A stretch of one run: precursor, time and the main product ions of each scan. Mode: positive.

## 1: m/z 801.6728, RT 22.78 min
+++, > 25 % at m/z 184.0361	783.6924.
++, 5–25 % at m/z 185.0961	186.0462	759.6002.
+, ≤ 5 % at m/z 414.3351	661.6938	782.7426.

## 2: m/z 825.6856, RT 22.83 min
+++, > 25 % at m/z 184.0141	783.5311	808.6285.
++, 5–25 % at m/z 185.0071	685.6805	766.5853	767.6196.
+, ≤ 5 % at m/z 442.3300	642.5657	643.5994	703.6421.

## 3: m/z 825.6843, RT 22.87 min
+++, > 25 % at m/z 184.0763	766.6286.
++, 5–25 % at m/z 807.7044.
+, ≤ 5 % at m/z 184.9637	642.5930	765.5862	796.0110.

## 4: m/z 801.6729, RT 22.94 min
+++, > 25 % at m/z 183.9935.
++, 5–25 % at m/z 185.0463	186.0958	782.6257	783.6379.

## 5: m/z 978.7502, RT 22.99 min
+++, > 25 % at m/z 254.1761	654.7466	724.4883	725.5629	896.7946	978.7554.
++, 5–25 % at m/z 282.2498	374.2106	375.2064	376.1702	627.5817	710.6213	780.8398	795.7674	796.6317	816.7927	835.7821	836.6539	880.7524	919.6734	920.6043	943.9404.
+, ≤ 5 % at m/z 488.1853	618.5784	626.7307	697.9091	825.6022	960.5660.

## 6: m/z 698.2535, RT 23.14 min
+++, > 25 % at m/z 149.0448	221.0844	225.0428	239.0948	281.0508	295.1031	299.0614.
++, 5–25 % at m/z 147.0655	167.0554	207.0322	355.0699	369.1218.
+, ≤ 5 % at m/z 209.0114	227.0219	285.0096	313.1139	341.0179	359.0289	415.0369.

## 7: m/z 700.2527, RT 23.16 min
+++, > 25 % at m/z 149.0448	221.0844	222.0848	223.0808	225.0428	227.0392	239.0951	281.0508	299.0613.
++, 5–25 % at m/z 147.0657	150.0438	151.0413	167.0555	207.0323	226.0431	240.0963	241.0906	282.0515	283.0485	295.1028	296.1033	297.1005	300.0625	301.0587	369.1226	371.1204.
+, ≤ 5 % at m/z 209.0267	355.0707.

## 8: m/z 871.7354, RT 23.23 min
+++, > 25 % at m/z 268.2165	812.7750	813.7535	871.7401.
++, 5–25 % at m/z 269.2119	378.3002	571.6875	621.0477	632.6896	633.3820	688.7758	689.5507	786.8580	787.8920	795.8582	812.0699	835.9913.
+, ≤ 5 % at m/z 250.2443	576.4465	825.6626	837.6805.

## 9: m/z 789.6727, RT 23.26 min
+++, > 25 % at m/z 184.0253.
++, 5–25 % at m/z 185.0154	186.0150	770.7043	771.6390.

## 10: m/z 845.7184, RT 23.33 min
+++, > 25 % at m/z 184.0591	268.2227	761.6412	786.7466	787.5839	827.8275.
++, 5–25 % at m/z 267.3369	269.2164	333.2882	371.3478	465.4052	545.3717	601.4900	628.7076	631.7084	640.0319	659.7208	660.4891	662.6862	732.7282	785.7526	789.3103	802.3327	828.4543	836.2434	837.7548.
+, ≤ 5 % at m/z 572.6808	607.3083.

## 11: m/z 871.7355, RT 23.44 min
+++, > 25 % at m/z 688.5286	787.6004	795.7208	812.7093	813.7249.
++, 5–25 % at m/z 184.0456	268.1099	269.1779	634.8672	635.6196	650.8743	686.8153	689.6745	757.7058	786.6994	793.6843	794.6926	799.8879	811.7802	852.7872	853.7180	854.8435.
+, ≤ 5 % at m/z 266.9448	554.5146	588.6793	804.5488	810.7794	825.9368.

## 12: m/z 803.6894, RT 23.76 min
+++, > 25 % at m/z 184.0835.
++, 5–25 % at m/z 185.0410	784.7255	785.7509.
+, ≤ 5 % at m/z 186.0469.

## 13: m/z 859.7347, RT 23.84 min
+++, > 25 % at m/z 184.1436	385.2568	474.4179	475.4001	841.8713	859.7328.
++, 5–25 % at m/z 386.3339	441.4773	544.4099	546.5956	561.6404	562.5729	598.2975	603.6178	619.6772	676.5667	718.8833	782.7701	799.9036	800.7235	801.8542	823.9006	829.2731	830.1497	842.9525.
+, ≤ 5 % at m/z 268.0986	722.9151	825.4616.

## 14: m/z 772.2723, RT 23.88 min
+++, > 25 % at m/z 149.0449	221.0845	225.0429	239.0950	281.0510	299.0616.
++, 5–25 % at m/z 147.0657	167.0555	184.0733	207.0323	209.0117	295.1033	355.0699	369.1225.
+, ≤ 5 % at m/z 227.0227	266.9989	285.0096	313.1135	341.0182	359.0289.

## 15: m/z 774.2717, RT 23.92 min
+++, > 25 % at m/z 149.0448	184.0732	221.0843	223.0811	225.0428	239.0949	281.0506.
++, 5–25 % at m/z 147.0657	150.0443	151.0417	167.0553	207.0322	209.0119	222.0855	226.0430	227.0393	240.0960	241.0919	282.0518	283.0483	295.1033	296.1047	297.1014	299.0610	300.0613	301.0579	355.0700	357.0663.

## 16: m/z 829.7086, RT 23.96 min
+++, > 25 % at m/z 184.0553.
++, 5–25 % at m/z 185.0144	811.6825.
+, ≤ 5 % at m/z 186.0320	769.7762	770.6332	829.7180.

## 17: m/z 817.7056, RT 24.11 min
+++, > 25 % at m/z 184.0528	185.0235	799.6940.
++, 5–25 % at m/z 186.0672	693.6573	817.6949.
+, ≤ 5 % at m/z 671.6881	692.6714	757.7092	759.6686.

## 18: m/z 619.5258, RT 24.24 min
+++, > 25 % at m/z 619.5309.
++, 5–25 % at m/z 600.5479	601.5912.
+, ≤ 5 % at m/z 262.2075	263.2617	264.1640	307.1790	313.2701	335.2821	341.2976	363.2874	378.3704	588.3886.

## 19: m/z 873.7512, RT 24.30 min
+++, > 25 % at m/z 268.3254	617.7914	618.4489	789.7956	799.8295	814.3120	815.8483	838.2997	855.8820.
++, 5–25 % at m/z 184.2106	505.2571	545.7387	576.5020	578.5873	595.1171	600.8640	614.6874	634.9853	659.3915	674.8619	697.6971	767.7965	785.7978	788.7585	797.8469	830.4233	841.0703	856.7571.

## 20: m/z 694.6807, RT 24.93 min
+++, > 25 % at m/z 618.7034	636.5641	676.6227.
++, 5–25 % at m/z 309.3593	311.3860	409.3033	658.6995	677.5839.
+, ≤ 5 % at m/z 269.3095	282.3350	327.1852	337.1610	349.2944	395.2830	398.2946	408.2699	447.8747	449.1565	466.3847	477.3788	502.4076	507.5281	509.5824	540.6044	575.5302	577.2859	609.4077	637.5278.

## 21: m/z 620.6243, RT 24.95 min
+++, > 25 % at m/z 264.2968	265.3056	601.6692	602.6633.
++, 5–25 % at m/z 250.2962	251.2865	266.3189	282.2915	283.3006	354.4221	355.4268	589.6783	590.6833.
+, ≤ 5 % at m/z 252.2849	253.3023	269.3363	284.2796	588.6389.

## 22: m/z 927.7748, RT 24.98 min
+++, > 25 % at m/z 869.7205	910.6666	927.7633.
++, 5–25 % at m/z 90.1100	168.9764	184.0723	212.0511	238.7745	260.1842	263.7968	277.1628	337.2697	640.7760	642.4741	742.2236	749.6417	858.9313.

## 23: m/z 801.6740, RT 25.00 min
+++, > 25 % at m/z 183.9877	783.7537	801.6830.
++, 5–25 % at m/z 545.5280	660.6065	783.0093	784.7372.
+, ≤ 5 % at m/z 184.8852	531.5062	544.5327	546.7491	547.7856	548.4303	549.3900	551.5651	559.4363	565.3786	573.4871	574.4559	576.5742	601.6187	614.6269	658.6642	716.3770	741.6304	743.5777	757.6902.

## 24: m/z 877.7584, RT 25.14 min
+++, > 25 % at m/z 792.6700	817.7032	818.7432	841.7507	877.7629.
++, 5–25 % at m/z 184.1769	576.6413	577.5589	578.6113	579.4534	580.5768	590.6083	595.5642	597.5123	603.6282	604.6834	617.6667	618.6616	621.6055	745.6085	787.6970	791.8079	809.7645	819.6958	859.4142	860.1257	860.7490.
+, ≤ 5 % at m/z 573.5593.

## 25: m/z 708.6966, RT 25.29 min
+++, > 25 % at m/z 632.6439	650.6312.
++, 5–25 % at m/z 409.4296	411.4745	435.3945	463.5466	491.4891	549.6489	551.6377	651.7316	690.6371	691.6405.
+, ≤ 5 % at m/z 313.3753	341.1628	383.3083	401.0418	413.1908	467.5324	495.5580	519.5214	523.4559	561.4922	575.8744	583.6760	605.4900	648.6586	655.3239	673.7133.

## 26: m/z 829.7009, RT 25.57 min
+++, > 25 % at m/z 184.0712	551.6241	573.5499	769.7927	811.8563.
++, 5–25 % at m/z 261.3098	545.5588	565.5402	587.5710	601.4935	771.6120	812.8383.
+, ≤ 5 % at m/z 259.1589	283.3040	285.1843	293.3166	313.3390	499.4222	517.5493	519.5572	547.5140	556.3840	577.5380	579.5850	633.7861	661.5211	744.7200	793.6638.

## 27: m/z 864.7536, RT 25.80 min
+++, > 25 % at m/z 519.4279	543.4497	551.4991	565.4615	591.4997	847.6624.
++, 5–25 % at m/z 545.4205	571.4854	577.5432	619.5196	647.4707	829.6818.
+, ≤ 5 % at m/z 257.1611	269.2339	285.1869	287.1534	337.2402	547.5390	549.5348	563.4301	567.4414	569.4321	593.4692	597.5174	621.5359	623.5083	625.5175	848.4274.

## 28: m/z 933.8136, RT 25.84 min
+++, > 25 % at m/z 629.4997	631.6450	653.4697	843.7974	848.7148	873.6069	895.8557	896.8586	897.8657	898.9120	914.7863	915.7634	916.8419.
++, 5–25 % at m/z 333.3389	603.6132	604.5377	630.7636	633.5945	634.5765	651.5594	652.4492	677.4671	819.8616	837.6998	846.8061	851.6712	874.7144	875.9030.

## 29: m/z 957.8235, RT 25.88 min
+++, > 25 % at m/z 872.7997	897.7153	899.8908	921.8381	940.8537.
++, 5–25 % at m/z 717.6877	898.7739	910.8504	911.7278	912.8026	922.8025	924.8128	939.9528.
+, ≤ 5 % at m/z 634.8519	673.5948	700.5649	807.8751	832.7175	837.7361	839.6189	841.4950	845.7235	847.0695	847.7821	875.7970	883.0526	926.7637	938.9832.

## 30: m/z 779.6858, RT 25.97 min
+++, > 25 % at m/z 744.5461	762.6846.
++, 5–25 % at m/z 480.5004	482.4799	483.4489	484.4682	505.4763	506.5605	521.3933	523.4358	562.7006	654.8528	655.7059	721.5146	761.7448.
+, ≤ 5 % at m/z 469.4718	477.4229	481.3727	495.4824	504.3710	520.5758	522.4694	552.6009	561.7018	597.4916	719.6942	732.6977	763.5988.

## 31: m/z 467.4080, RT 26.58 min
+++, > 25 % at m/z 109.1350	137.0614	155.1329	183.1089	211.1824	239.1624	467.4073.
++, 5–25 % at m/z 111.0999	123.0929	125.1514	151.1533	221.1650.
+, ≤ 5 % at m/z 81.0955	97.1349	155.9591	173.1646	193.1392	229.1615	257.2119	267.1505	431.4485.

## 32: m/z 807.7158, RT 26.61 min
+++, > 25 % at m/z 505.5453	509.4839	510.3996	511.4670	523.7093	525.7292	533.4955	535.5327	547.6884	550.5742	561.4318	577.5115	578.4686	748.5834	749.5209	772.6819	788.7684	789.9038	790.7916.
++, 5–25 % at m/z 495.5214	506.4576	508.4390	524.6254	532.5170	548.5891	549.4694	564.3928	575.5501.

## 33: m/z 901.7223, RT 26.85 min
+++, > 25 % at m/z 621.5017	901.7162.
++, 5–25 % at m/z 599.4949	619.4913	622.4733	623.4778.
+, ≤ 5 % at m/z 597.4851	598.5019	600.4725	601.5343	602.4726	620.5101	624.4728	644.4680	645.4569	883.7890	884.7816.

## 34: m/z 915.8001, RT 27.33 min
+++, > 25 % at m/z 611.4866	633.5742	635.6142	645.4736.
++, 5–25 % at m/z 328.2308	549.6304	575.4882	576.4698	583.7492	585.5312	589.7659	601.6794	612.6213	613.7084	623.6552	625.5488	634.4920	637.6530	646.6144	647.4023	648.7599	651.5029	659.3981	673.5463	814.9608	884.0961	898.2133	898.9247.

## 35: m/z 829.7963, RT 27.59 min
+++, > 25 % at m/z 523.4719	570.5463.
++, 5–25 % at m/z 95.0851	225.2211	272.2962.
+, ≤ 5 % at m/z 97.1010	109.1010	111.1168	121.1008	123.1167	125.1328	135.1166	137.1322	149.1324	207.2104	254.2856	299.2574	569.5461.

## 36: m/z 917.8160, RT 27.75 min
+++, > 25 % at m/z 578.7982	613.6387	614.5555	635.5312	636.5478	637.6339	640.7758	647.5825	648.4830	899.9767.
++, 5–25 % at m/z 339.3538	342.3643	549.5272	550.3239	563.0164	587.7205	591.8242	603.4955	615.7349	653.6105	660.5988	661.3516	662.4327	732.5251	845.9618	882.7918	898.2119	900.9879.

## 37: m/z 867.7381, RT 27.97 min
+++, > 25 % at m/z 611.4698	867.7464.
++, 5–25 % at m/z 585.4666	587.4692	597.4594	599.4844	625.4930.
+, ≤ 5 % at m/z 561.5188	563.4785	565.5140	571.5215	575.5618	577.5901	583.5048	584.4395	586.5152	588.5082	589.5731	598.4860	600.5379	603.5735	610.5459	612.5435	613.4947	626.5492.

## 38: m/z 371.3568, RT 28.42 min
+++, > 25 % at m/z 135.0687	136.1168	147.1097	148.1083	149.1044	161.1385	162.1093	175.1707	176.1627	189.1525	190.2343	203.2175	204.1855	216.1790	230.1988	243.1924	244.2094	245.2777	258.2741	259.2607	260.2479	261.2675	274.3046	288.3049	289.2846.
++, 5–25 % at m/z 220.2374	273.2873	275.2841.

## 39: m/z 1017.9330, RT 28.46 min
+++, > 25 % at m/z 369.3524	649.6631.
++, 5–25 % at m/z 493.5073	565.5213	647.6408	729.7043.
+, ≤ 5 % at m/z 233.2562	243.2140	257.2661	259.3132	273.3326	287.3429	313.2548	341.3358	367.4366	579.6287	635.6395	661.6589	687.6346	715.7315	735.7747	737.7594	741.7022.

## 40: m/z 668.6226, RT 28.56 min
+++, > 25 % at m/z 369.4083	370.3666	371.3826.
++, 5–25 % at m/z 651.6313.
+, ≤ 5 % at m/z 149.1256	201.2297	244.2260	245.2955	283.2183	311.3559	329.1737	650.5236.

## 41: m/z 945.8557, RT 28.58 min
+++, > 25 % at m/z 646.4868	647.6044	928.5061.
++, 5–25 % at m/z 369.4467	521.6188	575.4426	576.5435	578.5546	594.4456	601.5916	602.6340	603.6401	615.7090	619.6271	622.6191	624.5727	629.8101	648.6539	649.6740	657.7017	668.8665	672.6335	727.6208	819.9382	886.8190	926.3866	927.0476	929.2452.

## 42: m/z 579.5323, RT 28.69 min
+++, > 25 % at m/z 239.2029	267.2156	579.5238.
++, 5–25 % at m/z 123.0545	137.0939	151.1308	240.1694	249.2354	265.2189	266.2453.
+, ≤ 5 % at m/z 125.0477	135.1546	139.1633	149.0629	179.1224	193.2031	221.1663	247.2840	248.2097	295.2432	297.2363	313.2490	314.2961	321.3334	322.2643	323.3397	504.5247	505.5770.

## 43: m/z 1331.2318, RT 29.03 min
+++, > 25 % at m/z 673.5782	680.7345	1277.8319.
++, 5–25 % at m/z 788.0158	873.7803	935.7388	982.9002	1031.0291	1075.2280	1266.9871	1272.1509	1290.3961	1292.4562	1295.3412	1312.4927	1313.3262	1314.3705.
+, ≤ 5 % at m/z 674.6427	901.9918	1279.0177	1284.2493	1286.5276	1296.2112.

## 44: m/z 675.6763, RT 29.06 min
+++, > 25 % at m/z 305.2585	306.2658	307.2757.
++, 5–25 % at m/z 369.3384.
+, ≤ 5 % at m/z 245.2691	371.3873	658.8179.

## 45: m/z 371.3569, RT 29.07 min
+++, > 25 % at m/z 135.1116	147.1224	148.1218	149.1257	161.1417	162.1470	175.2137	176.1677	190.2069	203.2097	204.2175	216.1719	230.2213	234.2386	243.2322	244.2721	245.2673	248.2643	258.2632	259.2730	260.2630	274.2936	288.3017	289.3167.
++, 5–25 % at m/z 150.1199	220.2688	261.2772	314.3406.

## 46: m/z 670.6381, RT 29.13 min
+++, > 25 % at m/z 303.1710	369.3600	370.3318	371.3883.
++, 5–25 % at m/z 285.2623	298.7844	301.2402	652.4570	653.7510	661.1937.
+, ≤ 5 % at m/z 124.0849	189.2007	243.2367	257.2704	283.1733	313.3539	367.9767	372.7445	418.0763	425.4429	439.2408	523.1935	555.2853	570.4653	583.5399	587.3351	612.4701	626.5692.

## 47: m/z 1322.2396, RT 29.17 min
+++, > 25 % at m/z 1028.1116	1070.6299	1231.9913	1256.0201	1303.8073	1304.5787.
++, 5–25 % at m/z 1020.9322	1023.3563	1068.8210	1210.1003	1235.7450	1266.9933	1291.2809	1292.2505.

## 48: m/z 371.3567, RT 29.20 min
+++, > 25 % at m/z 135.0718	136.0856	147.0999	149.1283	150.1842	161.1543	162.1584	163.1608	176.2180	190.1645	204.2004	205.1518	216.2350	217.2168	220.2202	230.2167	234.2271	235.2423	243.2538	244.2723	245.2546	258.2561	259.2701	260.2610	261.2735	274.2759	275.2896	288.3078.

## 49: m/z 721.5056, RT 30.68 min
+++, > 25 % at m/z 351.2270	595.3628	597.6323	633.4897	636.4384	639.3614	661.2754	663.5981	684.5112	702.7073	703.5874.
++, 5–25 % at m/z 311.1837	352.2644	353.2610	397.2781	463.4825	465.3543	572.0128	603.4610	605.2341	623.5584	634.6327	640.1446	647.5712	653.4498	677.5123	678.6061	704.7673.

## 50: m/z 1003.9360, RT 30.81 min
+++, > 25 % at m/z 1003.9457.
++, 5–25 % at m/z 603.6524	604.6611	703.8065	704.7184	721.7452	918.8903	943.7582	944.8192	985.8520	987.0189.
+, ≤ 5 % at m/z 573.5041	577.6409	597.8683	605.8413	634.6984	688.9838	719.6182	723.7963	730.7442	747.7406	748.9139	868.2990	888.6882	921.6349	936.3237	945.8618	962.0712.

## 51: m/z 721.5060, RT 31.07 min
+++, > 25 % at m/z 351.3588	397.3184	490.3147	579.4694	595.5228	596.5178	597.5409	636.2439	637.3071	639.8564	661.2754	662.3628	663.5340	702.6536	703.4849	704.6260.
++, 5–25 % at m/z 184.1121	352.2666	353.3376	479.2933	557.1012	571.4181	581.0646	624.5187	639.1353	646.3203	653.2433	712.1840.

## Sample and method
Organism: Homo sapiens
Instrument: LTQ Velos ETD
Method: LC-MS/MS lipidomics positive mode
Material: blood plasma
Clinical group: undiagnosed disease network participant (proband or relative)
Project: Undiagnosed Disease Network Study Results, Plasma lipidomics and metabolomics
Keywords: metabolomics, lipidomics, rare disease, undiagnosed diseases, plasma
